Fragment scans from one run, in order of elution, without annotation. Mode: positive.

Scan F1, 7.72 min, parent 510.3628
M/Z;Abund
369.346;1.000
142.024;0.976
147.114;0.477
161.130;0.385
370.351;0.274
149.130;0.201
175.147;0.170
135.115;0.143
109.100;0.111
243.205;0.110
287.269;0.099
95.084;0.097
133.099;0.096
217.192;0.096
121.100;0.093
123.114;0.093
107.084;0.091
229.191;0.081
215.176;0.080
148.117;0.079
259.238;0.075
201.162;0.073

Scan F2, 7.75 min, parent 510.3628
M/Z;Abund
142.024;1.000
369.346;0.949
147.115;0.448
161.130;0.420
370.349;0.342
135.115;0.223
175.145;0.216
109.099;0.175
149.131;0.173
95.084;0.161
215.176;0.139
133.099;0.113
259.238;0.097
243.208;0.097
123.116;0.094
201.161;0.094
229.193;0.087
107.084;0.085
287.269;0.084
121.099;0.083
81.069;0.080
119.083;0.077

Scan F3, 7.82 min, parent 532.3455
M/Z;Abund
164.006;1.000
120.964;0.614
119.084;0.082
161.128;0.063
189.161;0.057
201.163;0.048

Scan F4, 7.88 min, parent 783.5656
M/Z;Abund
355.258;1.000
356.263;0.286
357.272;0.262
373.270;0.077
337.248;0.052
358.274;0.049
729.535;0.040
245.150;0.038
711.521;0.033
712.525;0.033

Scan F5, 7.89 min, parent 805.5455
M/Z;Abund
805.548;1.000
413.259;0.045
124.078;0.028
184.072;0.027
639.337;0.027

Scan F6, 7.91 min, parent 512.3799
M/Z;Abund
142.024;1.000
369.345;0.241
161.129;0.201
147.113;0.124
109.100;0.102
510.425;0.102
135.115;0.101
370.348;0.086
149.129;0.068
175.146;0.050
95.084;0.050
215.176;0.044
233.226;0.042
229.191;0.042
143.029;0.041
159.114;0.041
287.268;0.041
123.114;0.040
217.191;0.038
189.163;0.038
243.208;0.038
111.115;0.037

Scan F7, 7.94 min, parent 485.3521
M/Z;Abund
485.352;1.000
426.290;0.049

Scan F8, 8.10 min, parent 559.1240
M/Z;Abund
559.122;1.000
357.067;0.031
283.046;0.022
225.054;0.020
299.065;0.019
355.060;0.016
223.061;0.016
300.065;0.016
73.045;0.015
356.066;0.013
287.000;0.012
224.062;0.011

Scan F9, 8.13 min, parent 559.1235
M/Z;Abund
559.123;1.000
128.951;0.093
132.987;0.052
557.359;0.052
301.055;0.046
440.320;0.045

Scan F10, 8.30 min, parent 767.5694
M/Z;Abund
357.275;1.000
358.278;0.288
355.259;0.212
729.537;0.083
356.260;0.065
339.264;0.061
373.268;0.052
730.539;0.052
309.254;0.047
337.246;0.043
359.284;0.037
215.174;0.036
713.540;0.034
261.184;0.030

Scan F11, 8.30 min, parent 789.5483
M/Z;Abund
789.554;1.000
787.536;0.434
133.084;0.054
397.262;0.051
184.071;0.047
415.277;0.045
771.542;0.040
395.250;0.035
357.276;0.029
102.066;0.026
177.110;0.022
144.073;0.021
772.544;0.021
117.090;0.021
89.056;0.017
157.121;0.016
398.271;0.016
704.488;0.016

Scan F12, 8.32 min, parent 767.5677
M/Z;Abund
357.275;1.000
358.277;0.236
355.257;0.203
373.271;0.055
309.257;0.055
729.532;0.049
189.162;0.044
730.543;0.044
337.252;0.043
175.145;0.035
310.257;0.035
235.167;0.034
163.146;0.033
247.166;0.032
221.146;0.032
215.174;0.030
261.185;0.030

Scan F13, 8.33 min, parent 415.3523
M/Z;Abund
151.074;1.000
205.119;0.125
191.103;0.114
184.886;0.070
152.072;0.055
177.090;0.048

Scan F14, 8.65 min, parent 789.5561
M/Z;Abund
789.555;1.000
397.268;0.033
415.276;0.033
89.059;0.016
133.086;0.014
416.304;0.011
398.277;0.008

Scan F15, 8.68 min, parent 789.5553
M/Z;Abund
789.556;1.000
787.542;0.063
415.279;0.054
397.271;0.038
133.083;0.031
184.070;0.026
630.424;0.014
398.267;0.013
113.059;0.012
115.070;0.011
69.033;0.011
631.421;0.011
329.244;0.010
146.100;0.010
89.059;0.010
416.280;0.010
394.238;0.009
429.156;0.009

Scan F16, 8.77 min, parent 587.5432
M/Z;Abund
587.541;1.000
299.133;0.137
184.888;0.093
128.953;0.065
301.150;0.059
558.013;0.051
145.101;0.049

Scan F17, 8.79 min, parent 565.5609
M/Z;Abund
282.277;1.000
310.307;0.903
311.314;0.241
327.332;0.227
309.323;0.225
299.303;0.195
281.291;0.190
283.281;0.140
565.567;0.117
184.884;0.061
300.308;0.057
337.335;0.054

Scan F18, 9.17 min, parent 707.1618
M/Z;Abund
707.161;1.000
356.066;0.032
355.064;0.024
357.063;0.020
223.064;0.019
299.059;0.017
427.310;0.016
428.315;0.015
373.095;0.015
360.022;0.014
361.025;0.013
358.064;0.013
401.299;0.012
431.088;0.011
359.027;0.010
284.815;0.010
281.051;0.010
287.004;0.009
285.007;0.009
149.043;0.009
324.801;0.009
184.889;0.009

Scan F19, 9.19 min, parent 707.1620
M/Z;Abund
707.162;1.000
356.072;0.030
361.024;0.024
357.061;0.023
343.008;0.020
223.060;0.020
355.063;0.019
164.920;0.018
184.892;0.016
285.006;0.015
299.060;0.015
401.296;0.015
301.058;0.012
286.011;0.010
342.018;0.010

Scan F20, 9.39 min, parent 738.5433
M/Z;Abund
738.541;1.000
415.311;0.021
735.529;0.011
484.320;0.008

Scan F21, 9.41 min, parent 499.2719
M/Z;Abund
499.270;1.000
184.886;0.122
497.269;0.071
346.791;0.046
284.813;0.043
162.902;0.042

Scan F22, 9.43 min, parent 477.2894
M/Z;Abund
253.041;1.000
309.103;0.514
365.167;0.327
184.887;0.254
147.116;0.104
310.106;0.103
242.845;0.089
254.042;0.085
251.044;0.060
91.055;0.058
244.843;0.055
307.112;0.049

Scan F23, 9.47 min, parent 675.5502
M/Z;Abund
538.514;1.000
357.276;0.674
536.499;0.254
358.279;0.230
539.520;0.212
265.251;0.118
261.183;0.094
326.305;0.086
247.240;0.085
283.262;0.084
520.511;0.075
339.269;0.075
215.177;0.071
537.501;0.065
189.164;0.063
149.131;0.061
359.276;0.060
121.100;0.059
284.294;0.050
161.129;0.049
275.196;0.048
184.890;0.044

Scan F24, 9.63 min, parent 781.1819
M/Z;Abund
781.182;1.000
355.065;0.046
357.066;0.044
356.069;0.033
281.051;0.033
223.063;0.023
431.084;0.023
371.097;0.022
373.093;0.021
343.015;0.020
283.049;0.018
342.013;0.017
299.065;0.015
430.090;0.015
73.048;0.015
267.000;0.014
341.019;0.014
372.100;0.013
216.920;0.011
360.031;0.011
147.063;0.011
149.045;0.010

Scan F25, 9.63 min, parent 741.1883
M/Z;Abund
281.049;1.000
299.061;0.819
341.015;0.655
359.026;0.491
415.034;0.410
147.064;0.402
149.044;0.396
355.067;0.371
221.082;0.367
239.094;0.309
282.051;0.226
326.965;0.205
300.060;0.200
301.058;0.189
207.032;0.169
429.088;0.157
342.018;0.152
344.975;0.152
343.012;0.140
416.034;0.136
225.040;0.135
73.047;0.135

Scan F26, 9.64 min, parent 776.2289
M/Z;Abund
355.067;1.000
356.069;0.540
359.028;0.358
223.061;0.355
299.060;0.339
371.099;0.334
281.049;0.326
357.068;0.256
341.016;0.254
429.085;0.179
266.997;0.170
342.017;0.136
430.088;0.132
372.099;0.115
373.091;0.112
445.118;0.109
431.080;0.108
361.025;0.106
297.079;0.104
285.008;0.095
358.061;0.091
446.116;0.083

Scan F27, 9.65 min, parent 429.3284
M/Z;Abund
429.328;1.000
165.092;0.380
177.090;0.091
163.109;0.086
205.121;0.055
427.306;0.042
191.107;0.039
401.339;0.037
166.097;0.035
233.150;0.033
190.099;0.030
109.101;0.029
177.125;0.027
184.887;0.027
191.145;0.026
206.124;0.026

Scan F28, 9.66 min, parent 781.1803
M/Z;Abund
781.180;1.000
356.066;0.061
355.065;0.051
357.062;0.044
429.328;0.043
301.054;0.025
285.008;0.023
287.005;0.021
150.046;0.020
299.061;0.020
427.322;0.020
430.087;0.020
430.339;0.019
373.093;0.018
267.001;0.018
223.060;0.018
358.066;0.018
431.084;0.018
281.048;0.017
268.995;0.016
343.762;0.016
343.011;0.016

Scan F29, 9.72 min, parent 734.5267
M/Z;Abund
734.526;1.000
564.492;0.134
565.485;0.058
454.291;0.046
731.467;0.046
80.947;0.041
342.773;0.034
226.952;0.032
732.527;0.032
352.799;0.031

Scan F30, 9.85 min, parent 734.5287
M/Z;Abund
734.526;1.000
731.491;0.070
452.271;0.034
184.888;0.031
132.986;0.027
342.781;0.019

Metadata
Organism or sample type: Homo sapiens
Acquired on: maXis
Preparation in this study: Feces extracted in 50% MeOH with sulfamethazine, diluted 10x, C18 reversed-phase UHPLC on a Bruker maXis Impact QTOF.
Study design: Fecal samples from people with HIV who use opioids and methamphetamine were profiled by untargeted metabolomics. Each sample was run with and without a buffer, alongside blanks and standard mixes. The design mainly compares the two preparations.
This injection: material: feces; clinical group: HIV infection with opioid and methamphetamine addiction; method: C18 RP-UHPLC, Bruker maXis Impact; treatment: no buffer; extract: 50% methanol
Title: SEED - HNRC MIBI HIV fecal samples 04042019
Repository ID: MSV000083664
